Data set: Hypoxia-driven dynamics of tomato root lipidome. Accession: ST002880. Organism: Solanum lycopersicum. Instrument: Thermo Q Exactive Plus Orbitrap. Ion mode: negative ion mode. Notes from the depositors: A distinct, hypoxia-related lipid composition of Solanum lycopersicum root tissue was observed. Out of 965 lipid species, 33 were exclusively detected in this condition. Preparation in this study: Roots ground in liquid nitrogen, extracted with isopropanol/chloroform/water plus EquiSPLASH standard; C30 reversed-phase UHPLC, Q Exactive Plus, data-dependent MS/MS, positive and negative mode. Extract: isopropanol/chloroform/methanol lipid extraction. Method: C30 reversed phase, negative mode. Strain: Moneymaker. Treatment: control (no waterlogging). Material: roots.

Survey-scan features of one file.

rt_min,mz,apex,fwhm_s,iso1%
1.19,331.150,2.0e5,6,-
1.19,224.092,1.7e5,13,-
1.19,307.192,1.5e5,14,-
1.19,158.968,1.4e5,19,-
1.19,158.981,1.3e5,11,-
1.19,297.207,9.9e4,11,-
1.19,229.181,9.8e4,8,-
1.19,361.133,7.9e4,16,-
1.22,194.082,4.5e5,10,-
1.22,168.835,4.0e5,10,-
1.22,163.839,3.4e5,8,-
1.22,242.082,3.0e5,6,-
1.22,321.814,2.2e5,8,-
1.22,119.906,2.2e5,6,-
1.22,215.165,2.1e5,22,-
1.22,271.192,2.0e5,16,-
1.22,234.820,1.8e5,10,-
1.22,137.891,1.8e5,19,-
1.22,143.107,1.7e5,8,-
1.22,339.233,1.5e5,22,-
1.22,165.978,1.4e5,26,-
1.22,159.040,1.0e5,22,-
1.22,198.921,8.6e4,43,-
1.22,295.191,8.3e4,14,-
1.22,257.819,7.8e4,8,-
1.22,341.233,7.6e4,10,-
1.25,243.033,2.4e5,10,-
1.25,319.817,2.3e5,6,-
1.25,115.915,1.3e5,13,-
1.25,288.031,1.1e5,11,-
1.25,397.148,1.0e5,14,-
1.25,312.769,8.1e4,13,-
1.25,314.766,7.1e4,13,-
1.25,196.854,6.5e4,14,-
1.25,169.863,5.6e4,13,-
1.27,190.928,3.5e5,8,-
1.27,205.839,2.2e5,8,-
1.27,207.836,1.9e5,6,-
1.27,303.973,1.8e5,5,-
1.27,278.025,1.7e5,6,-
1.27,277.875,1.4e5,16,-
1.27,428.070,1.1e5,8,-
1.27,322.798,8.1e4,11,-
1.30,301.166,4.0e5,19,21
1.33,426.138,1.3e5,10,-
1.33,160.990,7.8e4,17,-
1.33,107.925,5.7e4,30,-
1.35,115.960,1.6e5,26,-
1.35,144.979,8.8e4,29,-
1.35,132.971,5.9e4,68,-
1.38,660.343,3.7e5,18,54
1.38,334.166,2.8e5,26,-
1.38,430.164,2.3e5,11,-
1.38,237.150,2.1e5,21,-
1.38,540.118,2.0e5,22,32
1.38,509.164,8.8e4,19,-
1.38,432.161,8.4e4,22,-
1.38,555.153,7.1e4,14,-
1.38,530.089,6.5e4,8,-
1.38,552.176,6.3e4,19,-
1.41,100.925,5.2e5,29,-
1.41,302.047,4.7e5,16,14
1.41,195.810,4.2e5,6,-
1.41,197.807,4.0e5,6,-
1.41,293.870,2.2e5,18,31
1.41,417.876,2.1e5,30,-
1.41,181.889,1.0e5,10,-
1.41,258.057,9.0e4,14,-
1.41,539.110,7.2e4,18,-
1.43,293.213,1.9e5,10,-
1.43,197.856,1.1e5,26,-
1.43,208.097,5.3e4,13,-
1.46,265.009,1.6e5,13,-
1.46,441.178,1.0e5,10,-
1.46,279.164,8.8e4,29,-
1.46,335.170,5.9e4,19,-
1.49,217.853,2.4e5,128,-
1.49,299.776,1.1e5,14,-
1.49,161.935,6.1e4,53,-
1.49,165.055,5.6e4,13,-
1.51,365.073,3.6e5,8,-
1.51,265.160,1.8e5,11,-
1.51,265.285,1.4e5,10,-
1.51,277.145,1.1e5,32,-
1.51,218.852,8.6e4,26,-
1.51,228.994,8.6e4,92,-
1.51,265.291,7.9e4,10,-
1.51,116.922,7.4e4,29,-
1.51,201.849,7.4e4,75,-
1.54,312.172,2.4e5,32,-
1.54,359.208,2.0e5,24,-
1.54,239.067,1.6e5,22,-
1.54,159.938,1.3e5,67,-
1.54,287.904,9.0e4,24,-
1.54,112.003,6.1e4,51,-
1.54,301.075,5.8e4,16,-
1.54,315.771,5.3e4,22,-
1.56,163.896,1.6e5,29,-
1.56,157.122,1.2e5,16,-
1.56,418.877,7.2e4,30,-
1.59,315.254,2.3e5,27,22
1.59,321.814,1.8e5,10,-
1.59,319.817,1.7e5,10,-
1.59,295.867,9.0e4,29,-
1.59,323.811,8.8e4,6,-
1.59,135.901,8.4e4,10,-
1.59,443.824,5.7e4,19,-
1.59,241.914,5.7e4,21,-
1.59,312.769,5.5e4,10,-
1.59,174.828,5.3e4,10,-
1.62,194.929,1.9e5,62,-
1.62,165.894,5.9e4,16,-
1.65,197.807,4.8e5,10,-
1.65,135.894,4.3e5,51,-
1.65,195.810,4.3e5,11,-
1.65,199.804,2.4e5,10,-
1.65,115.879,2.4e5,46,-
1.65,170.832,2.3e5,13,-
1.65,115.915,2.0e5,27,-
1.65,132.899,2.0e5,37,-
1.65,144.865,1.3e5,32,-
1.65,267.197,9.0e4,21,-
1.65,201.801,6.7e4,6,-
1.65,314.766,6.2e4,10,-
1.65,173.868,5.5e4,25,-
1.67,353.201,4.0e5,13,-
1.67,147.920,3.9e5,209,-
1.67,421.227,3.5e5,38,26
1.67,101.940,3.2e5,96,-
1.67,207.836,3.2e5,10,-
1.67,205.839,2.9e5,10,-
1.67,190.928,2.9e5,10,-
1.67,215.868,2.5e5,6,-
1.67,179.892,2.5e5,13,-
1.67,115.961,2.3e5,19,-
1.67,101.923,2.2e5,158,-
1.67,190.921,2.1e5,14,-
1.67,115.923,2.0e5,49,-
1.67,257.909,1.6e5,13,-
1.67,215.846,1.5e5,80,-
1.67,217.865,1.4e5,6,-
1.67,213.918,1.3e5,21,-
1.67,119.923,1.2e5,143,-
1.67,172.829,1.2e5,13,-
1.67,150.889,1.0e5,16,-
1.67,209.833,1.0e5,8,-
1.67,301.904,9.1e4,32,-
1.67,481.203,9.1e4,14,-
1.67,187.926,8.5e4,13,-
1.67,191.919,7.6e4,14,-
1.67,362.876,7.2e4,14,-
1.67,272.073,6.2e4,13,-
1.67,573.234,5.5e4,14,-
1.67,322.798,5.3e4,19,-
1.70,131.914,4.6e5,35,-
1.70,271.065,3.8e5,17,13
1.70,231.931,3.6e5,32,-
1.70,235.926,3.3e5,415,-
1.70,160.917,2.6e5,32,-
1.70,316.062,2.4e5,17,-
1.70,206.972,2.2e5,255,-
1.70,146.938,1.8e5,33,-
1.70,144.979,1.3e5,52,-
1.70,116.931,1.2e5,13,-
1.70,225.897,1.1e5,8,-
1.70,116.969,1.0e5,37,-
1.70,171.138,8.7e4,21,-
1.70,103.930,7.1e4,29,-
1.70,154.973,6.9e4,38,-
1.70,101.929,5.8e4,19,-
1.72,134.921,3.1e5,45,-
1.72,148.918,3.0e5,236,-
1.72,148.938,1.8e5,88,-
1.72,317.133,1.5e5,18,-
1.72,144.916,1.4e5,35,-
1.75,160.934,4.1e5,142,-
1.75,102.931,3.2e5,70,-
1.75,144.959,1.0e5,25,-
1.75,489.788,7.6e4,13,-
1.80,160.978,2.7e5,22,-
1.80,397.227,2.3e5,10,-
1.80,182.988,1.6e5,102,-
1.80,150.980,6.8e4,33,-
1.83,117.018,4.8e5,6,-
1.83,128.927,3.2e5,33,-
1.83,113.023,1.9e5,22,-
1.83,415.318,1.7e5,22,-
1.83,188.100,1.6e5,8,-
1.83,223.046,1.5e5,13,-
1.83,193.034,1.3e5,11,-
1.83,158.909,1.3e5,27,-
1.83,115.925,1.3e5,88,-
1.83,116.034,1.2e5,88,-
1.83,116.886,1.1e5,48,-
1.83,261.134,1.0e5,21,-
1.83,105.018,1.0e5,9,-
1.83,158.081,8.9e4,10,-
1.83,141.018,8.9e4,59,-
1.83,126.018,8.0e4,14,-
1.83,247.119,7.7e4,11,-
1.83,195.930,6.9e4,56,-
1.83,114.018,6.7e4,19,-
1.83,140.034,6.3e4,11,-
1.83,354.204,5.6e4,29,-
1.83,595.290,5.5e4,32,-
1.83,139.039,5.2e4,35,-
1.86,118.925,4.8e5,471,-
1.86,170.832,2.1e5,6,-
1.86,295.228,1.8e5,27,-
1.86,158.968,1.6e5,19,-
1.86,423.275,1.3e5,9,-
1.86,168.835,1.2e5,21,-
1.86,112.988,1.1e5,62,-
1.86,293.341,7.0e4,14,-
1.88,221.154,4.6e5,21,15
1.88,117.924,3.3e5,140,-
1.88,146.927,2.9e5,230,-
1.88,115.916,2.3e5,16,-
1.88,165.836,1.7e5,14,-
1.88,144.917,1.4e5,27,-
1.88,249.150,1.2e5,25,29
1.88,243.196,9.9e4,30,-
1.88,102.936,7.5e4,32,-
1.88,100.899,6.7e4,49,-
1.88,115.907,5.7e4,33,-
1.88,187.060,5.7e4,19,-
1.88,108.933,5.2e4,76,-
1.91,291.160,3.9e5,24,23
1.91,115.924,2.6e5,161,-
1.91,158.981,1.4e5,25,-
1.91,393.105,9.4e4,9,-
1.91,158.911,7.9e4,29,-
1.91,132.973,7.0e4,43,-
1.91,270.208,6.6e4,19,-
1.94,130.928,5.2e5,13,-
1.94,351.091,2.3e5,21,-
1.94,115.959,2.3e5,19,-
1.94,115.880,1.6e5,24,-
1.94,312.971,1.6e5,22,-
1.94,151.988,1.6e5,105,-
1.94,314.968,1.4e5,22,-
1.94,159.039,1.2e5,21,-
1.94,116.931,9.8e4,32,-
1.94,362.971,7.6e4,24,-
1.94,299.223,7.6e4,38,-
1.94,132.927,7.3e4,48,-
1.94,327.181,7.0e4,35,-
1.94,132.915,6.6e4,29,-
1.94,100.965,6.1e4,35,-
1.94,115.927,5.5e4,67,-
1.94,512.299,5.4e4,11,-
1.96,358.977,2.9e5,22,16
1.96,297.171,1.2e5,25,-
1.96,346.145,6.3e4,13,-
1.96,195.924,5.9e4,119,-
1.96,203.936,5.5e4,30,-
1.99,144.927,9.8e4,53,-
1.99,150.915,5.6e4,16,-
2.02,144.867,9.3e4,29,-
2.02,112.946,8.1e4,33,-
2.02,233.066,6.2e4,22,-
2.02,215.868,5.6e4,22,-
2.04,146.922,4.9e5,391,-
2.04,197.807,2.9e5,8,-
2.04,195.810,2.2e5,11,-
2.04,199.804,1.7e5,17,-
2.04,170.832,1.6e5,10,-
2.04,205.839,1.2e5,9,-
2.04,116.924,1.1e5,11,-
2.04,413.191,9.1e4,22,-
2.04,295.867,6.0e4,65,-
2.04,181.889,5.5e4,43,-
2.07,119.034,5.2e4,24,-
2.10,389.270,6.6e4,37,-
2.12,507.273,1.1e5,24,27
2.18,443.824,6.6e4,22,-
2.18,559.312,5.8e4,29,-
2.20,197.807,3.6e5,6,-
2.20,195.810,2.5e5,6,-
2.20,293.870,2.2e5,22,25
2.20,163.896,1.8e5,40,-
2.20,321.814,1.6e5,8,-
2.20,319.817,1.5e5,6,-
2.20,277.875,1.3e5,33,-
2.20,146.930,1.1e5,107,-
2.20,153.868,1.1e5,6,-
2.20,165.894,8.3e4,19,-
2.20,323.812,5.2e4,17,-
2.26,100.925,4.9e5,17,-
2.26,130.928,4.1e5,37,-
2.26,197.856,1.3e5,64,-
2.26,299.777,9.6e4,22,-
2.26,723.382,6.1e4,33,-
2.26,158.981,6.0e4,26,-
2.26,441.110,5.7e4,17,-
2.26,401.881,5.3e4,25,-
2.28,526.315,2.4e5,25,31
2.28,115.915,1.9e5,29,-
2.28,287.904,1.0e5,135,-
2.28,193.931,1.0e5,37,-
2.28,441.253,8.1e4,17,-
2.28,442.108,7.2e4,21,-
2.28,293.344,5.5e4,14,-
2.33,293.212,1.2e5,27,-
2.36,144.916,1.2e5,24,-
2.36,150.933,6.9e4,110,-
2.36,193.038,5.9e4,22,-
2.36,529.303,5.5e4,30,-
2.39,250.145,3.7e5,22,-
2.39,438.263,2.9e5,22,28
2.41,197.807,1.5e5,10,-
2.41,116.931,7.5e4,24,-
2.44,116.924,1.3e5,86,-
2.44,667.062,5.3e4,51,-
2.47,196.921,1.7e5,409,-
2.47,251.148,6.9e4,24,-
2.47,297.244,5.8e4,40,-
2.49,100.925,4.7e5,10,-
2.49,115.879,1.7e5,42,-
2.49,388.271,7.9e4,24,-
2.49,116.886,7.4e4,67,-
2.49,150.990,6.5e4,78,-
2.52,571.289,2.6e5,21,28
2.55,144.928,1.1e5,26,-
2.57,197.807,4.7e5,8,-
2.57,195.810,4.1e5,8,-
2.57,199.804,2.3e5,10,-
2.57,383.187,2.3e5,29,29
2.57,134.046,2.2e5,37,-
2.57,321.814,1.6e5,6,-
2.57,205.839,1.5e5,8,-
2.57,269.212,1.4e5,70,-
2.57,319.817,1.4e5,8,-
2.57,150.001,1.3e5,14,-
2.57,207.836,1.3e5,8,-
2.57,176.912,1.3e5,10,-
2.57,112.998,1.3e5,19,-
2.57,124.039,6.9e4,6,-
2.57,213.113,6.5e4,38,-
2.60,193.931,9.2e4,21,-
2.65,100.925,4.8e5,8,-
2.71,548.300,1.0e5,25,44
2.71,433.236,8.4e4,59,-
2.71,578.347,7.5e4,27,-
2.71,104.928,5.1e4,126,-
2.73,130.928,3.9e5,33,-
2.73,319.231,3.3e5,34,22
2.73,115.915,1.9e5,49,-
2.73,158.981,5.9e4,22,-
2.73,159.039,5.3e4,88,-
2.76,144.916,1.2e5,48,-
2.76,178.977,1.1e5,204,-
2.76,106.917,8.5e4,279,-
2.76,100.929,5.2e4,37,-
2.79,483.273,2.7e5,34,31
2.81,117.018,4.2e5,6,-
2.81,113.023,2.2e5,21,-
2.81,294.179,1.9e5,54,-
2.81,112.980,8.7e4,26,-
2.81,561.328,7.6e4,21,-
2.81,167.070,5.6e4,35,-
2.84,100.924,4.7e5,14,-
2.84,337.206,2.9e5,18,19
2.84,443.349,1.5e5,22,33
2.84,144.928,1.2e5,32,-
2.84,132.927,6.2e4,41,-
2.89,344.093,2.1e5,21,18
2.89,299.096,1.5e5,19,-
2.89,197.807,1.4e5,19,-
2.89,144.865,9.9e4,53,-
2.89,480.273,8.2e4,13,-
2.89,205.839,6.6e4,14,-
2.89,165.836,5.4e4,14,-
2.95,666.060,1.1e5,16,-
2.97,585.305,9.0e4,24,-
3.00,100.925,4.4e5,14,-
3.00,193.931,1.0e5,38,-
3.02,219.175,7.3e4,22,-
3.02,129.935,7.0e4,102,-
3.05,566.346,2.1e5,30,-
3.05,699.381,1.3e5,11,45
3.05,390.286,9.6e4,24,-
3.05,112.980,7.5e4,26,-
3.05,480.309,5.8e4,24,-
3.11,807.402,1.1e5,22,53
3.11,174.925,8.0e4,107,-
3.13,513.332,1.3e5,14,-
3.13,162.930,5.4e4,51,-
3.19,112.998,6.9e4,14,-
3.19,176.912,5.7e4,33,-
3.21,381.232,2.1e5,16,28
3.21,432.296,1.1e5,25,-
3.21,468.369,7.4e4,24,-
3.24,115.915,1.9e5,56,-
3.24,314.861,8.1e4,97,-
3.24,158.968,6.4e4,48,-
3.24,255.233,5.2e4,29,-
3.26,567.350,6.4e4,22,-
3.29,144.928,1.2e5,67,-
3.29,127.039,9.2e4,16,-
